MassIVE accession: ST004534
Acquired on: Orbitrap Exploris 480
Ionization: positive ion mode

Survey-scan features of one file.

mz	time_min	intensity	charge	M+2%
408.393	0.49	2.4e4	1	-
411.312	0.49	2.4e4	-	-
406.292	0.49	2.1e4	-	-
434.906	0.49	1.3e4	-	-
437.862	0.49	1.1e4	-	-
408.209	0.49	1.0e4	-	-
410.400	0.49	9.8e3	-	-
443.278	0.49	9.1e3	-	-
408.368	0.49	8.6e3	-	-
423.235	0.49	7.5e3	-	-
442.389	0.49	7.2e3	-	-
403.321	0.49	7.0e3	-	-
416.425	0.49	6.4e3	-	-
433.366	0.49	6.3e3	-	-
431.086	0.49	5.0e3	-	-
424.342	0.50	5.1e4	1	-
440.409	0.50	3.7e4	-	-
425.378	0.50	3.0e4	-	-
407.316	0.50	2.9e4	-	-
420.238	0.50	2.3e4	-	-
404.389	0.50	2.2e4	1	-
415.859	0.50	2.0e4	-	-
403.200	0.50	1.7e4	-	-
415.175	0.50	1.6e4	-	-
424.961	0.50	1.6e4	-	-
449.257	0.50	1.4e4	-	-
418.859	0.50	1.4e4	-	-
420.347	0.50	1.1e4	-	-
432.297	0.50	9.5e3	-	-
443.335	0.50	9.4e3	-	-
436.281	0.50	9.0e3	-	-
424.202	0.50	8.9e3	-	-
431.853	0.50	8.6e3	-	-
444.368	0.50	8.1e3	-	-
411.010	0.50	6.9e3	-	-
414.918	0.50	6.3e3	-	-
403.307	0.52	5.4e4	-	-
411.272	0.52	5.3e4	1	-
407.336	0.52	4.7e4	-	-
417.160	0.52	4.2e4	-	-
428.954	0.52	3.4e4	-	-
424.363	0.52	2.7e4	-	-
421.241	0.52	2.4e4	-	-
445.852	0.52	1.9e4	-	-
423.361	0.52	1.8e4	-	-
449.220	0.52	1.8e4	-	-
435.346	0.52	1.7e4	-	-
425.325	0.52	1.7e4	-	-
407.367	0.52	1.7e4	-	-
446.295	0.52	1.6e4	-	-
426.939	0.52	1.6e4	-	-
400.960	0.52	1.5e4	-	-
435.367	0.52	1.4e4	2	-
433.832	0.52	1.4e4	-	-
447.382	0.52	1.4e4	-	-
443.205	0.52	1.3e4	-	-
419.889	0.52	1.2e4	-	-
406.353	0.52	1.2e4	-	-
404.327	0.52	8.9e3	-	-
407.278	0.52	8.6e3	-	-
448.282	0.52	7.6e3	-	-
447.403	0.52	6.9e3	-	-
406.231	0.52	6.9e3	-	-
438.327	0.52	6.7e3	-	-
402.394	0.52	6.3e3	-	-
426.139	0.52	5.8e3	-	-
423.182	0.52	5.7e3	-	-
426.958	0.52	5.4e3	-	-
469.365	0.55	4.8e4	-	-
485.112	0.55	3.3e4	-	-
470.389	0.55	1.7e4	-	-
467.354	0.55	1.4e4	-	-
467.538	0.56	5.3e4	-	-
493.882	0.56	3.1e4	-	-
459.355	0.56	3.0e4	-	-
496.878	0.56	2.5e4	-	-
460.479	0.56	2.5e4	-	-
485.914	0.56	1.1e4	-	-
461.208	0.56	1.1e4	-	-
474.367	0.56	1.0e4	-	-
495.900	0.58	3.8e4	-	-
487.378	0.58	2.0e4	-	-
461.935	0.58	1.9e4	-	-
460.856	0.58	1.6e4	-	-
452.194	0.58	1.5e4	-	-
467.225	0.58	1.3e4	-	-
470.333	0.58	1.3e4	-	-
492.917	0.58	1.0e4	-	-
465.852	0.58	9.2e3	-	-
475.412	0.58	8.9e3	-	-
468.338	0.58	8.4e3	-	-
459.326	0.59	5.4e4	-	-
476.259	0.59	3.8e4	-	-
464.345	0.59	3.0e4	-	-
454.302	0.59	2.4e4	-	-
480.338	0.59	1.6e4	-	-
473.875	0.59	1.5e4	-	-
473.851	0.59	1.3e4	-	-
473.198	0.59	1.3e4	-	-
459.179	0.59	1.3e4	-	-
459.418	0.59	1.3e4	-	-
491.030	0.59	1.2e4	-	-
495.366	0.59	1.1e4	2	-
461.243	0.59	1.1e4	-	-
452.268	0.59	1.0e4	-	-
482.265	0.59	1.0e4	-	-
471.366	0.59	9.7e3	-	-
480.485	0.59	9.5e3	-	-
466.250	0.59	8.8e3	-	-
457.286	0.60	5.6e4	-	-
461.326	0.60	3.0e4	-	-
451.340	0.60	2.8e4	-	-
460.257	0.60	1.9e4	-	-
493.983	0.60	1.7e4	-	-
465.374	0.60	1.6e4	-	-
469.865	0.60	1.3e4	-	-
465.285	0.60	1.3e4	-	-
466.303	0.60	1.1e4	-	-
477.441	0.60	8.9e3	-	-
459.200	0.60	8.5e3	-	-
472.452	0.60	7.2e3	-	-
484.472	0.61	3.3e4	-	-
482.298	0.61	2.2e4	-	-
452.228	0.61	1.6e4	-	-
487.506	0.61	1.3e4	-	-
484.860	0.61	1.3e4	-	-
452.519	0.61	1.1e4	-	-
493.904	0.61	1.0e4	-	-
494.502	0.61	1.0e4	-	-
487.413	0.61	9.4e3	-	-
462.394	0.61	8.7e3	-	-
473.895	0.61	7.3e3	-	-
450.871	0.61	7.2e3	-	-
495.977	0.62	5.8e4	-	-
463.448	0.62	4.9e4	2	-
469.416	0.62	4.6e4	-	-
471.237	0.62	3.3e4	-	-
490.323	0.62	3.1e4	-	-
494.919	0.62	2.6e4	-	-
455.293	0.62	2.4e4	-	-
499.235	0.62	2.3e4	-	-
483.346	0.62	1.9e4	-	-
450.358	0.62	1.9e4	-	-
495.344	0.62	1.6e4	-	-
476.384	0.62	1.4e4	-	-
485.325	0.62	1.2e4	-	-
459.382	0.62	1.1e4	-	-
477.465	0.62	1.0e4	-	-
487.278	0.62	8.9e3	-	-
461.900	0.63	4.7e4	1	25
451.232	0.63	4.1e4	-	-
475.873	0.63	2.8e4	-	-
496.303	0.63	2.7e4	-	-
462.277	0.63	2.7e4	-	-
497.341	0.63	2.6e4	-	-
467.335	0.63	2.6e4	-	-
480.550	0.63	2.3e4	-	-
472.876	0.63	2.0e4	-	-
459.278	0.63	1.9e4	-	-
490.865	0.63	1.5e4	-	-
462.855	0.63	1.4e4	-	-
477.931	0.63	1.3e4	-	-
484.320	0.63	1.2e4	-	-
460.290	0.63	9.4e3	-	-
485.274	0.65	4.6e4	-	-
491.875	0.65	4.5e4	-	-
463.357	0.65	3.8e4	-	-
456.405	0.65	3.7e4	1	-
499.378	0.65	2.5e4	-	-
471.854	0.65	2.4e4	-	-
466.360	0.65	2.2e4	-	-
493.498	0.65	2.1e4	-	-
487.361	0.65	2.1e4	-	-
491.910	0.65	2.0e4	-	-
471.897	0.65	1.6e4	-	-
460.930	0.65	1.3e4	-	-
462.928	0.65	1.3e4	-	-
452.380	0.65	1.3e4	-	-
499.857	0.65	1.3e4	-	-
476.848	0.65	1.2e4	-	-
470.259	0.65	1.2e4	-	-
462.235	0.65	1.2e4	-	-
483.401	0.65	1.2e4	-	-
462.256	0.65	1.1e4	-	-
475.898	0.65	1.0e4	-	-
476.903	0.65	9.0e3	-	-
493.926	0.65	8.9e3	-	-
450.297	0.65	8.9e3	-	-
482.244	0.65	8.8e3	-	-
451.361	0.66	3.7e4	-	-
481.365	0.66	2.9e4	-	-
479.279	0.66	2.8e4	-	-
490.887	0.66	2.7e4	-	-
459.305	0.66	2.4e4	-	-
489.247	0.66	2.3e4	-	-
466.923	0.66	2.1e4	-	-
496.573	0.66	1.8e4	-	-
469.240	0.66	1.4e4	-	-
475.848	0.66	1.4e4	-	-
485.475	0.66	1.3e4	-	-
483.863	0.66	1.3e4	-	-
472.348	0.66	1.0e4	-	-
481.847	0.66	9.4e3	-	-
487.449	0.66	8.0e3	-	-
453.394	0.67	5.8e4	-	-
477.251	0.67	5.1e4	1	-
479.371	0.67	4.4e4	-	-
464.850	0.67	4.4e4	-	-
468.391	0.67	4.1e4	-	-
453.356	0.67	4.0e4	1	-
489.862	0.67	3.8e4	-	-
491.947	0.67	3.4e4	-	-
471.203	0.67	3.3e4	1	-
481.867	0.67	3.1e4	-	-
482.326	0.67	2.9e4	-	-
495.215	0.67	2.5e4	-	-
495.391	0.67	2.4e4	-	-
493.947	0.67	2.1e4	-	-
499.892	0.67	2.0e4	-	-
493.350	0.67	2.0e4	-	-
477.303	0.67	1.9e4	-	-
451.451	0.67	1.7e4	1	-
488.301	0.67	1.7e4	-	-
487.874	0.67	1.5e4	-	-
466.850	0.67	1.3e4	-	-
481.925	0.67	1.2e4	-	-
451.214	0.67	1.2e4	-	-
496.898	0.67	1.2e4	-	-
451.322	0.67	8.9e3	-	-
463.880	0.67	7.3e3	-	-
451.291	0.68	4.9e4	1	-
486.359	0.68	4.8e4	-	-
482.361	0.68	3.3e4	-	-
479.482	0.68	3.0e4	-	-
480.376	0.68	2.7e4	-	-
465.895	0.68	2.6e4	-	-
492.953	0.68	2.4e4	-	-
470.210	0.68	2.4e4	-	-
471.259	0.68	1.6e4	-	-
486.113	0.68	1.6e4	-	-
465.926	0.68	1.2e4	-	-
491.461	0.68	1.1e4	-	-
456.170	0.68	9.7e3	-	-
464.956	0.68	8.5e3	-	-
985.908	2.24	4.6e4	-	-
974.611	2.26	5.7e4	-	-
986.655	2.29	5.4e4	-	-
972.363	2.31	4.8e4	-	-
1004.483	2.39	4.1e4	-	-
1026.715	2.39	3.7e4	-	-
1012.243	2.39	1.7e4	-	-
1011.034	2.40	4.4e4	-	-
1029.708	2.40	3.3e4	-	-
1006.076	2.40	3.3e4	-	-
1022.679	2.40	3.2e4	-	-
1018.773	2.40	3.0e4	-	-
1012.311	2.40	2.5e4	-	-
1005.062	2.40	1.9e4	-	-
1042.555	2.40	1.8e4	-	-
1006.957	2.40	1.8e4	-	-
1024.883	2.40	1.6e4	-	-
1023.499	2.40	1.5e4	-	-
1002.267	2.40	1.4e4	-	-
1013.814	2.42	5.8e4	-	-
1047.708	2.42	3.8e4	-	-
1019.670	2.42	2.9e4	-	-
1047.875	2.42	2.8e4	-	-
1009.595	2.42	2.6e4	-	-
1023.042	2.42	2.4e4	-	-
1044.982	2.42	2.0e4	-	-
1018.328	2.42	2.0e4	-	-
1032.270	2.42	1.9e4	-	-
1024.241	2.42	1.5e4	-	-
1026.331	2.42	1.4e4	1	-
1019.719	2.43	3.4e4	-	-
1038.465	2.43	2.5e4	-	-
1009.033	2.43	2.4e4	3	-
1028.489	2.43	2.2e4	-	-
1007.858	2.43	2.1e4	1	-
1001.506	2.43	1.6e4	-	-
1023.647	2.44	4.3e4	1	-
1002.837	2.44	3.1e4	-	-
1007.588	2.44	3.0e4	-	-
1002.046	2.44	2.8e4	-	-
1010.489	2.44	2.4e4	-	-
1030.966	2.44	1.9e4	-	-
1014.942	2.44	1.6e4	-	-
1022.868	2.44	1.4e4	-	-
1027.555	2.45	4.7e4	-	-
1015.556	2.45	4.5e4	-	-
1012.815	2.45	4.4e4	-	-
1026.657	2.45	3.5e4	1	44
1027.825	2.45	3.4e4	-	-
1045.870	2.45	3.4e4	-	-
1034.040	2.45	3.0e4	-	-
1048.368	2.45	2.5e4	3	-
1032.591	2.45	2.1e4	-	-
1029.654	2.45	2.0e4	-	-
1007.957	2.45	1.5e4	-	-
1049.502	2.46	4.7e4	-	-
1006.654	2.46	4.7e4	1	-
1033.802	2.46	4.2e4	-	-
1015.827	2.46	4.1e4	-	-
1026.054	2.46	2.9e4	-	-
1004.570	2.46	2.3e4	-	-
1019.948	2.46	2.1e4	-	-
1016.926	2.46	1.6e4	-	-
1018.031	2.46	1.5e4	-	-
1018.572	2.46	1.4e4	-	-
1000.036	2.46	1.2e4	-	-
1025.764	2.48	5.3e4	-	-
1001.849	2.48	5.3e4	-	-
1001.647	2.48	5.2e4	-	-
1046.733	2.48	5.1e4	-	-
1024.493	2.48	3.7e4	1	57
1048.497	2.48	3.5e4	-	-
1047.489	2.48	3.2e4	1	-
1005.651	2.48	3.1e4	-	-
1039.065	2.48	2.9e4	-	-
1049.811	2.48	2.9e4	-	-
1004.952	2.48	2.5e4	1	-
1007.276	2.48	2.3e4	-	-
1012.534	2.48	2.2e4	-	-
1013.315	2.48	2.2e4	-	-
1003.650	2.48	1.6e4	-	-
1025.879	2.48	1.6e4	-	-
1000.894	2.48	1.5e4	-	-
1022.758	2.49	5.6e4	-	-
1020.846	2.49	5.2e4	-	-
1036.052	2.49	4.9e4	-	-
1030.729	2.49	4.3e4	-	-
1020.671	2.49	3.9e4	1	-
1024.752	2.49	2.8e4	-	-
1048.879	2.49	2.8e4	-	-
1003.044	2.49	2.7e4	-	-
1006.028	2.49	2.6e4	-	-
1042.366	2.49	2.2e4	-	-
1029.564	2.49	1.8e4	-	-
1012.775	2.50	4.9e4	-	-
1049.716	2.50	4.1e4	-	-
1028.787	2.50	3.5e4	-	-
1006.852	2.50	3.4e4	-	-
1044.864	2.50	2.9e4	-	-
1043.553	2.50	2.5e4	1	-
1017.023	2.50	2.3e4	-	-
1035.499	2.50	1.9e4	-	-
1030.582	2.50	1.7e4	2	-
1005.570	2.50	1.7e4	-	-
1011.539	2.50	1.4e4	-	-
1015.569	2.51	5.1e4	-	-
1014.816	2.51	4.8e4	-	-
1022.039	2.51	4.7e4	-	-
1025.052	2.51	3.6e4	-	-
1031.891	2.51	3.3e4	-	-
1046.475	2.51	2.9e4	-	-
1001.580	2.51	2.9e4	-	-
1035.816	2.51	2.9e4	1	-
1017.309	2.51	2.4e4	-	-
1019.507	2.51	2.2e4	-	-
1016.015	2.51	1.6e4	-	-
1013.554	2.51	1.6e4	-	-
1094.849	2.55	5.0e4	2	-
1067.769	2.55	4.9e4	-	-
1089.756	2.55	2.7e4	-	-
1065.891	2.55	2.7e4	-	-
1072.009	2.55	2.3e4	-	-
1084.623	2.55	1.2e4	-	-
1093.736	2.56	2.9e4	1	97
1091.768	2.57	4.8e4	-	-
1098.336	2.57	4.1e4	-	-
1075.704	2.57	3.8e4	-	-
1080.618	2.57	3.6e4	-	-
1067.715	2.57	2.8e4	-	-
1078.888	2.57	2.1e4	-	-
1058.462	2.57	1.8e4	-	-
1082.409	2.57	1.1e4	-	-
1057.293	2.58	4.7e4	-	-
1052.480	2.58	2.6e4	-	-
1099.037	2.58	2.6e4	2	-
1092.643	2.58	2.5e4	-	-
1054.033	2.58	2.4e4	-	-
1092.905	2.58	2.1e4	-	-
1071.004	2.58	1.9e4	-	-
1066.385	2.58	1.5e4	-	-
1080.674	2.58	1.3e4	-	-
1061.878	2.58	1.3e4	-	-
1067.938	2.58	1.3e4	-	-
1053.332	2.58	1.2e4	-	-
1074.454	2.59	5.4e4	-	-
1074.391	2.59	4.8e4	1	-
1081.340	2.59	4.7e4	-	-
1085.502	2.59	4.3e4	-	-
1091.505	2.59	3.8e4	-	-
1058.687	2.59	3.7e4	-	-
1090.760	2.59	3.4e4	-	-
1050.795	2.59	3.4e4	-	-
1098.552	2.59	3.2e4	1	-
1089.516	2.59	2.5e4	-	-
1052.800	2.59	2.4e4	-	-
1072.481	2.59	1.5e4	-	-
